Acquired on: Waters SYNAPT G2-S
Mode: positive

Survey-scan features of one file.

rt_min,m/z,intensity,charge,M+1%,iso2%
18.22,408.357,2.4e2,-,-,-
18.22,788.891,2.2e2,-,-,-
18.24,785.222,4.9e2,-,-,-
18.24,440.174,3.4e2,-,-,-
18.24,502.491,2.9e2,-,-,-
18.24,786.215,2.9e2,-,-,-
18.24,389.090,2.8e2,-,-,-
18.24,326.960,2.6e2,-,-,-
18.26,516.535,6.4e2,-,-,-
18.26,787.217,4.2e2,-,-,-
18.26,784.134,3.1e2,-,-,-
18.26,233.075,2.7e2,-,-,-
18.26,453.206,2.0e2,-,-,-
18.27,634.100,4.3e2,1,40,-
18.27,688.201,4.2e2,-,-,-
18.27,240.229,2.8e2,-,-,-
18.30,523.594,2.8e2,-,-,-
18.30,376.924,2.6e2,-,-,-
18.30,570.598,2.1e2,-,-,-
18.30,301.015,2.1e2,-,-,-
18.30,329.030,2.1e2,-,-,-
18.32,709.118,5.0e2,-,-,-
18.32,763.209,4.7e2,-,-,-
18.32,503.327,2.2e2,-,-,-
18.32,202.966,2.1e2,-,-,-
18.34,787.226,3.5e2,-,-,-
18.34,519.128,3.0e2,-,-,-
18.34,726.225,2.1e2,-,-,-
18.36,345.002,2.5e2,-,-,-
18.36,504.101,2.3e2,-,-,-
18.36,242.278,2.3e2,-,-,-
18.39,788.885,2.9e2,-,-,-
18.39,343.012,2.1e2,-,-,-
18.39,417.034,2.1e2,-,-,-
18.39,411.137,2.1e2,-,-,-
18.41,312.358,3.2e2,-,-,-
18.41,710.121,2.9e2,-,-,-
18.42,277.102,3.3e2,-,-,-
18.42,209.152,3.0e2,-,-,-
18.42,112.110,2.0e2,-,-,-
18.42,453.203,2.0e2,-,-,-
18.44,363.369,3.4e2,-,-,-
18.44,787.215,3.2e2,-,-,-
18.44,230.137,2.7e2,-,-,-
18.44,762.195,2.2e2,-,-,-
18.44,236.885,2.1e2,-,-,-
18.44,663.443,1.9e2,-,-,-
18.44,284.043,1.9e2,-,-,-
18.46,633.108,3.7e2,-,-,-
18.46,488.498,3.0e2,-,-,-
18.46,123.039,2.0e2,-,-,-
18.48,497.227,2.9e2,-,-,-
18.48,104.991,2.4e2,-,-,-
18.48,300.020,2.4e2,-,-,-
18.48,445.287,2.0e2,-,-,-
18.49,257.964,3.9e2,-,-,-
18.49,335.340,3.1e2,-,-,-
18.49,557.087,3.0e2,-,-,-
18.49,375.208,3.0e2,-,-,-
18.49,209.170,2.7e2,-,-,-
18.49,326.960,2.3e2,-,-,-
18.49,727.215,2.1e2,-,-,-
18.49,430.085,2.0e2,-,-,-
18.51,363.367,3.4e2,-,-,-
18.51,332.350,2.6e2,-,-,-
18.51,252.915,1.9e2,-,-,-
18.53,321.124,3.3e2,-,-,-
18.53,522.583,2.2e2,-,-,-
18.53,547.353,1.9e2,-,-,-
18.54,631.111,5.9e2,-,-,-
18.54,632.102,5.8e2,-,-,-
18.54,786.225,3.9e2,-,-,-
18.54,788.224,2.2e2,-,-,-
18.54,161.980,2.0e2,-,-,-
18.57,689.194,3.6e2,-,-,-
18.57,709.123,3.3e2,-,-,-
18.57,539.152,2.3e2,-,-,-
18.57,392.239,2.2e2,-,-,-
18.57,280.947,2.0e2,-,-,-
18.59,282.046,2.7e2,-,-,-
18.59,345.006,2.6e2,-,-,-
18.59,141.004,2.3e2,-,-,-
18.61,528.504,5.2e2,-,-,-
18.61,136.939,4.2e2,-,-,-
18.61,366.404,4.0e2,-,-,-
18.61,436.936,3.9e2,-,-,-
18.61,207.031,3.9e2,-,-,-
18.61,365.152,3.3e2,-,-,-
18.61,376.351,2.8e2,-,-,-
18.62,360.952,3.6e2,-,-,-
18.62,346.342,3.3e2,-,-,-
18.62,400.979,2.7e2,-,-,-
18.62,306.302,2.7e2,-,-,-
18.62,519.133,2.5e2,-,-,-
18.62,374.372,2.0e2,-,-,-
18.64,392.902,3.6e2,-,-,-
18.64,784.135,2.6e2,-,-,-
18.64,502.494,2.5e2,-,-,-
18.64,327.377,2.0e2,-,-,-
18.64,430.436,2.0e2,-,-,-
